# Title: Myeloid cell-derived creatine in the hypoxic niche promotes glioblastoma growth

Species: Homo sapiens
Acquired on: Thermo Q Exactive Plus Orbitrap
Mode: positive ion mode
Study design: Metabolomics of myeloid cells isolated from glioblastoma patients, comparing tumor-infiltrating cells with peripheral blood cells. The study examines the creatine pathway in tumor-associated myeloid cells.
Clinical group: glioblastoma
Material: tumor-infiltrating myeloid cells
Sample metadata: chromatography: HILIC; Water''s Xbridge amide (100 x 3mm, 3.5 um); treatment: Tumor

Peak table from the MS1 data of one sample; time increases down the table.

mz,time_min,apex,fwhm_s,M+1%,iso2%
175.108,7.25,1.5e4,14,-,-
83.040,7.25,1.4e4,16,-,-
158.154,7.28,4.6e5,18,13,-
198.965,7.28,1.3e5,18,-,-
216.936,7.28,1.3e5,14,-,-
214.938,7.28,1.2e5,16,-,-
200.962,7.28,1.2e5,14,-,-
188.071,7.28,1.0e5,8,-,-
319.136,7.28,8.6e4,8,-,-
231.871,7.28,6.1e4,14,-,-
314.181,7.28,6.0e4,12,-,-
88.112,7.28,4.4e4,82,-,-
138.091,7.28,4.1e4,62,-,-
249.842,7.28,3.8e4,14,-,-
324.733,7.28,3.7e4,14,-,-
298.995,7.28,3.7e4,48,-,-
476.306,7.28,3.5e4,44,-,-
756.919,7.28,3.3e4,10,-,-
146.980,7.28,3.1e4,44,-,-
151.087,7.28,2.9e4,24,-,-
217.894,7.28,2.5e4,20,-,-
90.058,7.28,2.5e4,12,-,-
759.877,7.28,2.4e4,12,-,-
98.975,7.28,2.3e4,16,-,-
206.082,7.28,2.2e4,12,-,-
167.093,7.28,1.9e4,12,-,-
92.060,7.28,1.8e4,18,-,-
83.069,7.28,1.7e4,16,-,-
349.183,7.28,1.6e4,8,-,-
83.055,7.28,1.4e4,22,-,-
121.974,7.31,9.1e4,52,-,-
120.081,7.31,7.2e4,24,-,-
172.097,7.31,6.8e4,64,-,-
232.914,7.31,5.6e4,22,-,-
207.113,7.31,4.8e4,16,-,-
214.943,7.31,4.2e4,20,-,-
307.801,7.31,4.0e4,16,-,-
212.020,7.31,3.7e4,52,-,-
291.827,7.31,3.7e4,12,-,-
289.830,7.31,3.1e4,12,-,-
